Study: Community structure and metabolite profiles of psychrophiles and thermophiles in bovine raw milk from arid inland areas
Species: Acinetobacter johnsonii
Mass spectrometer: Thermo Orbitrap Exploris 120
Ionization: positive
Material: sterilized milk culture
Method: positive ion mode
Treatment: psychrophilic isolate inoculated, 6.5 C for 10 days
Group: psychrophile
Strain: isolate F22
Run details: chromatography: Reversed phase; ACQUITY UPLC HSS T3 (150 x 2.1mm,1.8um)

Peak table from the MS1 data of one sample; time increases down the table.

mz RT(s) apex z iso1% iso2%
290.2698 310 1.1e6 1 18 2
362.3276 311 1.8e6 1 24 3
110.0203 312 3.2e6 - - -
124.0873 312 1.3e6 - - -
139.1121 312 8.5e5 1 9 -
288.3116 313 5.0e5 1 16 -
272.2593 314 1.0e6 1 18 -
110.0203 316 2.9e6 - - -
124.0872 316 1.5e6 - - -
324.2364 316 1.5e6 1 21 6
343.2965 316 1.3e6 1 20 -
332.3171 316 9.9e5 1 20 -
288.2905 317 1.7e8 1 19 2
244.2642 317 2.0e7 1 16 1
256.2644 319 5.6e5 - - -
210.1859 319 4.2e5 1 17 -
111.0205 319 1.6e6 - - -
149.0237 319 2.3e6 1 9 -
223.0971 319 6.5e5 - - -
288.2904 320 1.8e8 1 19 2
310.2723 320 9.2e5 1 18 -
214.2536 321 5.6e5 1 20 -
111.5194 321 8.1e5 - - -
118.0865 321 5.5e5 - - -
332.3169 321 3.2e6 1 25 2
286.2750 321 1.2e6 1 18 -
354.2990 321 4.1e5 1 22 -
244.2642 321 2.2e7 1 16 1
304.2855 322 9.4e6 1 20 2
124.0872 322 1.6e6 - - -
228.1964 322 1.9e7 1 15 1
193.1592 322 1.3e6 1 16 -
211.1699 322 1.1e6 1 16 -
175.1486 322 8.3e5 1 15 -
250.1785 323 1.1e7 1 14 1
163.1122 323 2.6e6 1 11 -
443.2341 323 9.9e5 1 34 6
316.2855 323 7.9e5 1 22 -
336.5958 324 9.3e5 3 42 -
302.2698 324 4.7e5 1 18 -
110.0203 325 2.1e6 - - -
336.2614 325 1.5e6 - - -
503.8883 325 4.6e5 2 63 -
279.0941 325 1.1e6 1 20 3
301.0762 325 4.9e5 1 20 -
286.2750 326 2.5e6 1 20 -
258.2799 326 4.4e5 1 16 -
364.2680 326 6.6e5 1 27 -
324.2366 327 1.0e7 1 21 4
124.0872 327 1.5e6 - - -
124.0873 329 1.5e6 - - -
223.0644 329 6.3e5 - - -
118.0866 330 4.4e5 - - -
111.5195 331 8.4e5 - - -
302.3063 331 2.5e6 1 18 2
318.3012 332 4.4e5 1 21 -
302.2701 332 6.8e5 1 17 -
158.1544 332 3.2e6 1 10 -
346.3326 332 4.9e5 1 26 -
118.0866 333 4.6e5 - - -
110.0203 333 2.1e6 - - -
124.0872 333 1.7e6 - - -
258.2799 333 1.2e6 1 17 -
111.5195 333 1.1e6 - - -
111.0206 334 1.7e6 - - -
225.1493 335 5.7e5 1 16 -
438.1385 336 7.6e5 1 21 4
110.0203 336 2.0e6 - - -
433.1831 336 4.8e5 1 22 -
144.9826 336 7.3e5 - - -
302.2701 337 4.3e5 1 21 -
364.2682 338 1.2e6 1 26 5
111.5195 338 1.3e6 - - -
111.0205 339 2.2e6 - - -
360.3483 339 6.1e5 1 24 -
316.3219 339 1.1e8 1 21 2
112.0182 340 9.2e5 - - -
272.2957 340 1.3e7 1 17 1
226.1234 340 1.9e6 1 17 -
415.2126 341 6.3e5 1 31 -
172.1701 341 1.6e6 1 9 -
437.1948 341 1.5e6 1 25 6
124.0873 341 2.1e6 - - -
100.0118 342 7.0e5 - - -
118.0866 342 4.6e5 - - -
111.5195 342 1.4e6 - - -
338.3040 342 9.8e5 1 23 -
100.0114 342 7.3e5 - - -
362.2988 343 4.6e6 2 51 -
360.3483 343 1.8e6 1 23 -
723.5895 343 1.1e6 1 50 11
118.0865 343 4.3e5 - - -
314.3065 344 9.8e5 1 20 -
272.2956 344 1.1e7 1 18 2
332.3169 344 4.7e6 1 21 3
492.2945 345 8.0e5 1 34 7
110.0203 345 1.4e6 - - -
304.3008 345 7.7e5 1 29 -
340.2855 345 5.0e5 2 49 -
327.0091 346 7.0e5 1 10 88
